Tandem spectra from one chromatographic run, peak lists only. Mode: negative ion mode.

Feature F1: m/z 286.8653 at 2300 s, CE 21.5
peak_list <- data.frame(mz = c(254.8752, 160.8876, 112.9842, 253.8695, 214.8583),
  intensity = c(100, 14, 10, 4, 3))

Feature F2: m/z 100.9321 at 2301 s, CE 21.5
peak_list <- data.frame(mz = c(100.9321, 70.9534),
  intensity = c(100, 6))

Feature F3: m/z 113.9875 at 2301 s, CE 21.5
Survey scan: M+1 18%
peak_list <- data.frame(mz = c(68.9942, 69.9976, 113.9877, 97.9298, 57.0330, 59.0488),
  intensity = c(100, 83, 18, 7, 4, 3))

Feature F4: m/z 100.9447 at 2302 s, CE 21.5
peak_list <- data.frame(mz = c(100.9445, 57.0331, 68.0975, 59.9230),
  intensity = c(100, 2, 2, 2))

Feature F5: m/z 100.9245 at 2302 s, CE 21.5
peak_list <- data.frame(mz = c(100.9320, 100.9244, 99.9243, 100.9445, 100.8988),
  intensity = c(100, 56, 36, 34, 1))

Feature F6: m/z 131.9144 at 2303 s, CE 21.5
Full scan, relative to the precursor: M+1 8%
peak_list <- data.frame(mz = c(115.9193, 99.9243, 69.7345, 69.7388, 100.9321),
  intensity = c(100, 14, 12, 11, 5))

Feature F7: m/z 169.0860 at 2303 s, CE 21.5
peak_list <- data.frame(mz = c(125.0959, 169.0864, 70.6683, 70.6725, 71.0485, 54.4961, 60.7200, 70.1559, 142.7610, 91.6188, 62.7429, 68.7552, 75.2585),
  intensity = c(100, 32, 22, 13, 7, 6, 5, 5, 5, 5, 5, 5, 5))

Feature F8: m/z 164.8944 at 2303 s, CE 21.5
peak_list <- data.frame(mz = c(164.8946, 121.0279, 96.9586, 97.0102, 121.0643, 110.8778, 79.0917, 113.0921),
  intensity = c(100, 13, 4, 4, 3, 2, 2, 2))

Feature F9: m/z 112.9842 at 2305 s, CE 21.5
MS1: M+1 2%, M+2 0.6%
peak_list <- data.frame(mz = c(68.9942, 112.9842),
  intensity = c(100, 11))

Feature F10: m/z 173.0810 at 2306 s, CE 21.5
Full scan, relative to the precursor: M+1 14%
peak_list <- data.frame(mz = c(173.0809, 111.0801, 99.9243, 116.9274, 59.0121, 155.8859, 156.8938, 160.0958, 160.9614, 83.0353),
  intensity = c(100, 51, 13, 9, 9, 8, 6, 5, 5, 5))

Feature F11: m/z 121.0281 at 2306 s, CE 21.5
peak_list <- data.frame(mz = c(121.0280, 71.0452, 94.0280, 76.9821),
  intensity = c(100, 20, 5, 4))

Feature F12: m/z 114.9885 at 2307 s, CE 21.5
peak_list <- data.frame(mz = c(99.9243, 97.9299, 71.0280, 68.9942),
  intensity = c(100, 21, 10, 8))

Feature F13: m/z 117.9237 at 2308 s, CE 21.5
peak_list <- data.frame(mz = c(117.9272, 99.9243, 100.9245, 101.9229),
  intensity = c(100, 36, 8, 2))

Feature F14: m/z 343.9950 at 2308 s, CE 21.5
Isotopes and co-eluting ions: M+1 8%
peak_list <- data.frame(mz = c(343.9952, 300.0051, 256.0141, 149.9350, 59.9550, 127.0367),
  intensity = c(100, 38, 13, 6, 6, 5))

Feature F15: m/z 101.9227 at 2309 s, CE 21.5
peak_list <- data.frame(mz = c(101.9226, 99.9243),
  intensity = c(100, 61))

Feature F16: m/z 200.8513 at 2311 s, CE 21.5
peak_list <- data.frame(mz = c(99.9242),
  intensity = c(100))

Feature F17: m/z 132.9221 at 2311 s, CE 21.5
peak_list <- data.frame(mz = c(115.9193, 132.9221, 100.9320, 116.9195),
  intensity = c(100, 21, 7, 5))

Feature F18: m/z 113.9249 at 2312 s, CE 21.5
peak_list <- data.frame(mz = c(113.9248, 97.9298, 69.9975, 68.9942, 70.9376, 95.9706, 52.0381),
  intensity = c(100, 13, 11, 11, 4, 1, 1))

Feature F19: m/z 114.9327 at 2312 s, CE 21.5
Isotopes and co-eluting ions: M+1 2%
peak_list <- data.frame(mz = c(114.9326, 99.9243, 97.9297, 68.9941, 78.1118, 109.0345, 87.0797, 68.0190),
  intensity = c(100, 42, 11, 2, 1, 1, 1, 1))

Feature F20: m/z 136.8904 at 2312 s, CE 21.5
peak_list <- data.frame(mz = c(136.8905, 93.0331, 93.0443, 97.8700, 118.8497, 54.9435, 53.9915),
  intensity = c(100, 7, 3, 3, 3, 2, 2))

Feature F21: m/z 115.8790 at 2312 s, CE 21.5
peak_list <- data.frame(mz = c(99.9243, 70.0401, 70.0444, 115.8782),
  intensity = c(100, 13, 9, 6))

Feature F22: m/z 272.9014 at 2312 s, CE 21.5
peak_list <- data.frame(mz = c(197.8559, 240.9107, 200.8795),
  intensity = c(100, 71, 16))

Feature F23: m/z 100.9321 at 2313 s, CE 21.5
peak_list <- data.frame(mz = c(100.9321, 100.9245, 99.9243, 100.9014, 100.9667),
  intensity = c(100, 38, 30, 1, 1))

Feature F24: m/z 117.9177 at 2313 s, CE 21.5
peak_list <- data.frame(mz = c(99.9243, 117.9177, 100.9243, 101.9223),
  intensity = c(100, 52, 26, 6))

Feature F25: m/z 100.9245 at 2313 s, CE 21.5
peak_list <- data.frame(mz = c(100.9245, 83.9291),
  intensity = c(100, 1))

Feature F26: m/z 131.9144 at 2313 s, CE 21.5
peak_list <- data.frame(mz = c(115.9193, 99.9243, 100.9320, 70.9537),
  intensity = c(100, 11, 7, 5))

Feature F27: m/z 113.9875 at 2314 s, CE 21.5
peak_list <- data.frame(mz = c(97.9298, 69.9975, 68.9942, 113.9874),
  intensity = c(100, 69, 65, 14))

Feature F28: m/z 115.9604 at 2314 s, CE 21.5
peak_list <- data.frame(mz = c(99.9243),
  intensity = c(100))

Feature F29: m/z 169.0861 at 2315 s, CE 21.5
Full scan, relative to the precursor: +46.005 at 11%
peak_list <- data.frame(mz = c(125.0959, 169.0860, 71.0488, 120.0983, 67.0882),
  intensity = c(100, 46, 10, 7, 7))

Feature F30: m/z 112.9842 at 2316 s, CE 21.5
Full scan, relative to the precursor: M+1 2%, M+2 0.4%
peak_list <- data.frame(mz = c(68.9942, 112.9842),
  intensity = c(100, 10))

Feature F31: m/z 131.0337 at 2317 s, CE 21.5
peak_list <- data.frame(mz = c(113.9249, 99.9243, 87.0437, 131.0337, 85.0644, 104.0892, 94.0954, 63.9957),
  intensity = c(100, 56, 16, 12, 5, 5, 5, 5))

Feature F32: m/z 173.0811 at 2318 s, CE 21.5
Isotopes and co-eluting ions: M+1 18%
peak_list <- data.frame(mz = c(173.0809, 111.0800, 145.0346, 99.9242, 115.9194, 97.0940),
  intensity = c(100, 60, 16, 12, 9, 9))

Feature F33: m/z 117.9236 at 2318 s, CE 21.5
peak_list <- data.frame(mz = c(117.9271, 99.9243, 100.9243, 101.9225),
  intensity = c(100, 29, 8, 2))

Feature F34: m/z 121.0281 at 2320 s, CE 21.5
peak_list <- data.frame(mz = c(121.0280, 70.2159, 70.2202),
  intensity = c(100, 42, 35))

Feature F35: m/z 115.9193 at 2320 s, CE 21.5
peak_list <- data.frame(mz = c(115.9193, 99.9243, 69.6510),
  intensity = c(100, 11, 5))

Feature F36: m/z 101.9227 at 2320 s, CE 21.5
peak_list <- data.frame(mz = c(101.9227, 99.9243),
  intensity = c(100, 79))

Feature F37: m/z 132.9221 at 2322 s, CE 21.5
peak_list <- data.frame(mz = c(115.9193, 132.9221, 100.9322, 116.9194),
  intensity = c(100, 21, 8, 4))

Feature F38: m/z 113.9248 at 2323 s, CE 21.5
peak_list <- data.frame(mz = c(113.9249, 97.9298, 68.9942, 69.9976, 70.9379, 70.9337, 66.0444),
  intensity = c(100, 15, 11, 10, 7, 3, 1))

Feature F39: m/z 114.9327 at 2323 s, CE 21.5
peak_list <- data.frame(mz = c(114.9327, 99.9243, 97.9300, 68.9942),
  intensity = c(100, 55, 9, 2))

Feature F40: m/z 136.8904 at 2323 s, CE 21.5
peak_list <- data.frame(mz = c(136.8905, 93.0445, 93.0328),
  intensity = c(100, 4, 4))

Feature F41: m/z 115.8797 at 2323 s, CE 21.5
peak_list <- data.frame(mz = c(99.9243, 115.8798),
  intensity = c(100, 6))

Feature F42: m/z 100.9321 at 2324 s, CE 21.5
peak_list <- data.frame(mz = c(100.9321, 100.9245, 99.9243, 100.8978, 100.9632),
  intensity = c(100, 37, 36, 1, 1))

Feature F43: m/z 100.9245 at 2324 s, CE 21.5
peak_list <- data.frame(mz = c(100.9321, 100.9246, 99.9243, 100.8991, 101.0226),
  intensity = c(100, 33, 30, 1, 1))

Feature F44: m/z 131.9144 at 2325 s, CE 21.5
peak_list <- data.frame(mz = c(115.9193, 99.9243, 100.9323),
  intensity = c(100, 10, 5))

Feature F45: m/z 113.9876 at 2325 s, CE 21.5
peak_list <- data.frame(mz = c(97.9298, 70.0599, 68.9942, 69.9976, 70.0642, 50.0001),
  intensity = c(100, 89, 86, 76, 42, 12))

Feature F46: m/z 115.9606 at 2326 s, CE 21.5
peak_list <- data.frame(mz = c(99.9243, 115.9596),
  intensity = c(100, 6))

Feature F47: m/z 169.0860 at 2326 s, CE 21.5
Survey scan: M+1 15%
peak_list <- data.frame(mz = c(125.0958, 69.4926, 69.4883, 169.0865, 97.2678, 116.5261, 74.1181, 100.3827, 51.0709),
  intensity = c(100, 92, 73, 48, 11, 10, 9, 9, 9))

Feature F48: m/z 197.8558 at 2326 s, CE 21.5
peak_list <- data.frame(mz = c(197.8558, 69.7800, 97.2672, 52.5516, 128.6309, 74.8149, 126.9624, 142.1835, 64.1793),
  intensity = c(100, 53, 5, 4, 4, 4, 4, 4, 3))

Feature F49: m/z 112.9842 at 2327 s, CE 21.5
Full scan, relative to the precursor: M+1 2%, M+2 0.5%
peak_list <- data.frame(mz = c(68.9942, 112.9842),
  intensity = c(100, 9))

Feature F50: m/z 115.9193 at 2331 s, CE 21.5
peak_list <- data.frame(mz = c(115.9193, 99.9243, 69.6502),
  intensity = c(100, 11, 5))

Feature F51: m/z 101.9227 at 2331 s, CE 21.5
peak_list <- data.frame(mz = c(99.9243, 101.9226),
  intensity = c(100, 68))

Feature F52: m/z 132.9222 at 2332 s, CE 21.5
peak_list <- data.frame(mz = c(115.9193, 132.9221, 100.9321, 116.9195),
  intensity = c(100, 21, 6, 5))

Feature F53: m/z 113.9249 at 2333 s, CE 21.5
peak_list <- data.frame(mz = c(113.9249, 97.9298, 69.9976, 68.9942, 70.9364),
  intensity = c(100, 12, 10, 10, 7))

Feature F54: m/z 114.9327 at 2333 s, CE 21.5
peak_list <- data.frame(mz = c(114.9327, 99.9243, 97.9301, 68.9942),
  intensity = c(100, 58, 10, 4))

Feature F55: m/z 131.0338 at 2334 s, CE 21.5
peak_list <- data.frame(mz = c(113.9249, 99.9243, 87.0435, 131.0337, 96.0289, 114.9324),
  intensity = c(100, 41, 15, 9, 7, 6))

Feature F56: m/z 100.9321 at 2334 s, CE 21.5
peak_list <- data.frame(mz = c(100.9321, 99.9243, 100.9246, 100.9635),
  intensity = c(100, 35, 34, 1))

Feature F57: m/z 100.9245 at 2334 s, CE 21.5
peak_list <- data.frame(mz = c(100.9321, 99.9243, 100.9245, 100.9676, 100.8995),
  intensity = c(100, 35, 34, 1, 1))

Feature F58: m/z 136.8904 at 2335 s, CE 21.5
peak_list <- data.frame(mz = c(136.8904, 93.0329, 93.0439, 53.0059),
  intensity = c(100, 4, 4, 3))

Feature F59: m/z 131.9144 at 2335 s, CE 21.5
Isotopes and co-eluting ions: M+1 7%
peak_list <- data.frame(mz = c(115.9193, 99.9242, 100.9319),
  intensity = c(100, 10, 5))

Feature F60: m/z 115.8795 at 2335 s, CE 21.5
peak_list <- data.frame(mz = c(99.9243, 70.8291),
  intensity = c(100, 13))

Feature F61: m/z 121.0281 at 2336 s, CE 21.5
peak_list <- data.frame(mz = c(121.0281, 71.0833, 110.0434),
  intensity = c(100, 6, 6))

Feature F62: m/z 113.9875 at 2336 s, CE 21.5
peak_list <- data.frame(mz = c(68.9943, 97.9298, 70.0597, 69.9974, 70.0639, 113.9875),
  intensity = c(100, 84, 81, 79, 20, 15))

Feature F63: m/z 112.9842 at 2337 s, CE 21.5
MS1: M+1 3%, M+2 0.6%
peak_list <- data.frame(mz = c(68.9942, 112.9842),
  intensity = c(100, 10))

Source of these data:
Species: Solanum lycopersicum
Acquired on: Thermo Q Exactive Plus Orbitrap
Treatment: hypoxia (48 h waterlogging)
Material: roots
Method: C30 reversed phase, negative mode
Extract: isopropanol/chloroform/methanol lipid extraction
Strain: Moneymaker
Run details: chromatography: Reversed phase; Thermo Accucore C30 (150 x 2.1mm,2.6um)
Study: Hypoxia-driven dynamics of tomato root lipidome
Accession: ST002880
